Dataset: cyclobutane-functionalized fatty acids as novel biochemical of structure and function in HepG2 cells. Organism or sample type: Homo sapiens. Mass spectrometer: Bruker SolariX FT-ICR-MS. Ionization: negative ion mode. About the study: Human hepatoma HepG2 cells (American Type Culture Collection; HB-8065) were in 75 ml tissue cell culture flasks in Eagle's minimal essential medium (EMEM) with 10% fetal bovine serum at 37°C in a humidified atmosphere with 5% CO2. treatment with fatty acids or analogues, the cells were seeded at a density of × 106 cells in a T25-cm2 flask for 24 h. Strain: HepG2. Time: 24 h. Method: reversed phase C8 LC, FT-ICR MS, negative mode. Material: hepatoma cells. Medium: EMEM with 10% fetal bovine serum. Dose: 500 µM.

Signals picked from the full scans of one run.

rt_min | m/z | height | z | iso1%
26.00 | 647.452 | 2.5e5 | 1 | 42
26.00 | 636.544 | 2.3e5 | 1 | 51
26.03 | 255.522 | 7.3e5 | - | -
26.04 | 246.850 | 5.6e5 | - | -
26.04 | 702.492 | 4.7e5 | - | -
26.04 | 826.086 | 3.4e5 | - | -
26.06 | 673.467 | 3.6e5 | - | -
26.06 | 816.598 | 3.1e5 | 1 | 41
26.06 | 613.493 | 2.4e5 | 1 | 50
26.07 | 804.538 | 2.5e5 | - | -
26.07 | 740.541 | 2.0e5 | - | -
26.09 | 639.507 | 1.7e6 | 1 | 41
26.09 | 246.850 | 6.2e5 | - | -
26.09 | 1068.649 | 5.7e5 | 1 | 67
26.09 | 740.480 | 3.7e5 | - | -
26.09 | 703.495 | 1.8e5 | - | -
26.10 | 728.506 | 1.3e6 | 1 | 48
26.10 | 665.522 | 7.1e5 | 1 | 54
26.10 | 1508.993 | 6.3e5 | - | -
26.12 | 752.343 | 6.5e5 | 1 | 48
26.12 | 842.612 | 2.1e5 | 1 | 45
26.13 | 255.857 | 6.0e5 | - | -
26.13 | 1471.997 | 3.5e5 | 1 | 81
26.15 | 989.664 | 1.8e5 | - | -
26.16 | 1507.990 | 7.0e5 | - | -
26.16 | 962.648 | 2.4e5 | 1 | 82
26.16 | 1580.000 | 1.8e5 | 1 | 98
26.18 | 1470.038 | 4.1e5 | - | -
26.18 | 609.546 | 3.2e5 | 1 | 35
26.18 | 878.566 | 2.2e5 | - | -
26.24 | 988.661 | 2.0e5 | - | -
26.25 | 1018.670 | 3.4e5 | 1 | 55
26.27 | 255.522 | 2.0e6 | - | -
26.27 | 800.605 | 1.6e5 | - | -
26.28 | 258.858 | 3.4e5 | - | -
26.28 | 511.399 | 1.9e5 | - | -
26.30 | 1537.018 | 4.2e5 | 1 | 44
26.30 | 1560.016 | 3.0e5 | 1 | 96
26.30 | 766.577 | 2.9e5 | 1 | 33
26.31 | 1534.009 | 2.1e6 | 1 | 97
26.31 | 1498.005 | 9.1e5 | - | -
26.31 | 1050.694 | 2.3e5 | 1 | 66
26.31 | 818.569 | 1.7e5 | - | -
26.32 | 766.520 | 3.2e7 | 1 | 46
26.32 | 792.534 | 2.3e6 | 1 | 50
26.32 | 255.522 | 2.1e6 | 3 | 43
26.32 | 834.503 | 5.0e5 | 1 | 41
26.32 | 383.278 | 4.8e5 | 2 | 47
26.32 | 383.264 | 3.2e5 | 2 | 44
26.32 | 153.315 | 2.3e5 | - | -
26.32 | 1471.042 | 2.3e5 | - | -
26.32 | 827.081 | 2.0e5 | - | -
26.32 | 1279.770 | 1.5e5 | 1 | 65
26.34 | 1524.025 | 6.5e5 | 1 | 121
26.34 | 1469.036 | 3.8e5 | - | -
26.34 | 992.656 | 1.9e5 | 1 | 81
26.35 | 1499.008 | 9.0e5 | - | -
26.37 | 255.857 | 7.9e5 | - | -
26.37 | 773.562 | 1.6e5 | - | -
26.38 | 1483.993 | 3.3e5 | 1 | 93
26.41 | 1510.008 | 5.1e5 | - | -
26.41 | 774.524 | 2.1e5 | - | -
26.44 | 691.536 | 2.6e5 | 1 | 59
26.46 | 1511.011 | 4.8e5 | - | -
26.46 | 818.548 | 1.9e5 | - | -
26.46 | 864.551 | 1.9e5 | 1 | 77
26.47 | 258.858 | 4.7e5 | - | -
26.47 | 1479.036 | 1.6e5 | - | -
26.50 | 247.522 | 1.1e6 | 3 | 42
26.50 | 238.849 | 6.6e5 | - | -
26.50 | 1194.725 | 4.3e5 | 1 | 82
26.50 | 690.493 | 2.4e5 | 1 | 50
26.52 | 641.523 | 2.7e5 | 1 | 45
26.52 | 1168.711 | 2.3e5 | 1 | 63
26.53 | 1035.693 | 2.2e5 | 1 | 44
26.55 | 1032.684 | 3.3e6 | 1 | 54
26.55 | 986.682 | 3.3e5 | - | -
26.55 | 784.491 | 2.2e5 | - | -
26.55 | 344.257 | 1.8e5 | 3 | 56
26.56 | 1433.981 | 3.1e5 | - | -
26.56 | 1477.023 | 2.7e5 | - | -
26.56 | 805.513 | 1.6e5 | - | -
26.58 | 638.560 | 7.0e5 | 1 | 36
26.58 | 810.505 | 4.3e5 | - | -
26.58 | 1730.149 | 2.3e5 | 1 | 97
26.58 | 358.269 | 1.7e5 | - | -
26.59 | 716.507 | 1.1e7 | 1 | 45
26.59 | 690.589 | 7.8e5 | 1 | 53
26.59 | 238.849 | 7.2e5 | 3 | 40
26.59 | 664.574 | 6.1e5 | 1 | 47
26.59 | 1447.999 | 5.8e5 | 1 | 102
26.59 | 742.565 | 3.3e5 | 1 | 44
26.59 | 1445.036 | 1.9e5 | - | -
26.59 | 794.538 | 1.6e5 | - | -
26.61 | 1006.671 | 2.1e6 | 1 | 61
26.61 | 1460.001 | 1.3e6 | 1 | 95
26.61 | 1704.146 | 3.0e5 | 1 | 106
26.61 | 1434.986 | 2.8e5 | 1 | 47
26.61 | 1503.034 | 1.8e5 | - | -
26.62 | 742.521 | 3.0e7 | 1 | 45
26.62 | 247.522 | 1.9e6 | 3 | 41
26.62 | 1486.008 | 1.4e6 | 1 | 96
26.62 | 247.856 | 8.0e5 | - | -
26.62 | 1009.683 | 1.7e5 | - | -
26.64 | 1474.013 | 1.5e6 | 1 | 78
26.64 | 371.277 | 4.4e5 | 2 | 47
26.64 | 371.264 | 2.5e5 | - | -
26.64 | 716.474 | 2.3e5 | - | -
26.64 | 1446.038 | 1.9e5 | 1 | 77
26.64 | 248.191 | 1.7e5 | - | -
26.65 | 788.524 | 1.0e6 | 1 | 52
26.65 | 742.477 | 3.6e5 | 1 | 47
26.65 | 148.515 | 2.0e5 | - | -
26.65 | 1542.118 | 1.7e5 | 1 | 87
26.67 | 870.642 | 1.4e6 | 1 | 52
26.67 | 754.520 | 9.8e5 | 1 | 58
26.67 | 667.537 | 2.3e5 | - | -
26.68 | 814.538 | 4.6e5 | - | -
26.68 | 1569.123 | 1.5e5 | 1 | 65
26.71 | 780.372 | 7.6e5 | 1 | 42
26.71 | 1512.019 | 3.5e5 | 1 | 94
26.71 | 780.535 | 3.4e5 | 1 | 60
26.73 | 844.628 | 7.6e5 | 1 | 47
26.73 | 818.569 | 2.6e5 | - | -
26.73 | 803.523 | 2.2e5 | - | -
26.74 | 1016.690 | 8.1e5 | 1 | 66
26.77 | 990.677 | 1.1e6 | 1 | 62
26.77 | 765.508 | 1.6e5 | - | -
26.79 | 1533.020 | 2.0e5 | - | -
26.82 | 854.648 | 5.2e5 | 1 | 73
26.82 | 637.576 | 2.8e5 | - | -
26.82 | 1528.050 | 1.8e5 | - | -
26.83 | 1046.700 | 1.7e5 | - | -
26.85 | 678.589 | 3.4e5 | 1 | 57
26.85 | 815.542 | 2.4e5 | - | -
26.86 | 777.547 | 3.4e5 | - | -
26.86 | 1182.724 | 1.6e5 | - | -
26.89 | 258.858 | 6.2e5 | - | -
26.89 | 828.634 | 5.8e5 | 1 | 54
26.89 | 1508.012 | 4.5e5 | - | -
26.89 | 776.496 | 3.6e5 | - | -
26.89 | 790.531 | 1.8e5 | - | -
26.91 | 267.530 | 2.7e5 | - | -
26.91 | 778.549 | 1.7e5 | - | -
26.92 | 776.525 | 1.0e7 | 1 | 44
26.92 | 1020.686 | 8.6e5 | 1 | 71
26.92 | 777.557 | 1.7e5 | - | -
26.94 | 802.569 | 1.7e5 | - | -
26.95 | 652.575 | 2.1e5 | - | -
26.95 | 742.495 | 1.6e5 | - | -
26.98 | 258.858 | 6.3e5 | 3 | 44
26.98 | 776.486 | 2.0e5 | - | -
27.00 | 802.539 | 5.1e6 | - | -
27.00 | 858.641 | 3.9e5 | 1 | 59
27.00 | 919.695 | 2.6e5 | 1 | 61
27.00 | 388.280 | 1.7e5 | - | -
27.01 | 1536.037 | 2.7e5 | - | -
27.03 | 669.553 | 2.0e5 | - | -
27.03 | 776.563 | 1.9e5 | - | -
27.04 | 803.542 | 2.5e6 | - | -
27.06 | 258.858 | 6.2e5 | - | -
27.07 | 256.194 | 4.3e5 | - | -
27.07 | 692.586 | 1.7e5 | - | -
27.09 | 1004.691 | 4.1e5 | 1 | 58
27.09 | 1509.015 | 3.9e5 | - | -
27.09 | 840.553 | 2.3e5 | - | -
27.12 | 692.604 | 3.1e6 | 1 | 51
27.13 | 794.550 | 1.1e6 | 1 | 51
27.13 | 256.194 | 6.2e5 | - | -
27.13 | 803.562 | 2.0e5 | - | -
27.13 | 646.601 | 1.8e5 | - | -
27.13 | 230.881 | 1.7e5 | 3 | 47
27.15 | 1424.097 | 1.7e5 | 1 | 76
27.15 | 1416.107 | 1.6e5 | 1 | 82
27.16 | 1527.045 | 4.7e5 | - | -
27.18 | 666.590 | 1.1e6 | 1 | 45
27.18 | 854.567 | 1.9e5 | - | -
27.18 | 777.500 | 1.8e5 | - | -
27.19 | 768.535 | 1.2e7 | 1 | 49
27.19 | 1538.039 | 4.8e5 | - | -
27.19 | 836.519 | 3.1e5 | 1 | 60
27.19 | 1540.048 | 2.9e5 | 1 | 37
27.19 | 842.649 | 2.4e5 | 1 | 75
27.19 | 1196.740 | 1.9e5 | 1 | 91
27.19 | 384.285 | 1.6e5 | 2 | 62
27.21 | 1034.700 | 1.5e6 | 1 | 69
27.21 | 256.194 | 7.2e5 | 3 | 49
27.21 | 1528.049 | 3.4e5 | 1 | 46
27.22 | 808.402 | 7.7e5 | 1 | 35
27.22 | 988.697 | 1.8e5 | - | -
27.24 | 1500.021 | 7.8e5 | 1 | 81
27.24 | 1526.042 | 4.8e5 | - | -
27.24 | 1539.043 | 4.4e5 | - | -
27.24 | 768.573 | 2.0e5 | - | -
27.25 | 730.522 | 5.6e5 | 1 | 54
27.27 | 756.536 | 5.7e5 | 1 | 47
27.28 | 1248.257 | 1.7e5 | - | -
27.30 | 671.067 | 1.8e5 | - | -
27.30 | 726.527 | 1.7e5 | - | -
27.31 | 872.658 | 8.8e5 | 1 | 64
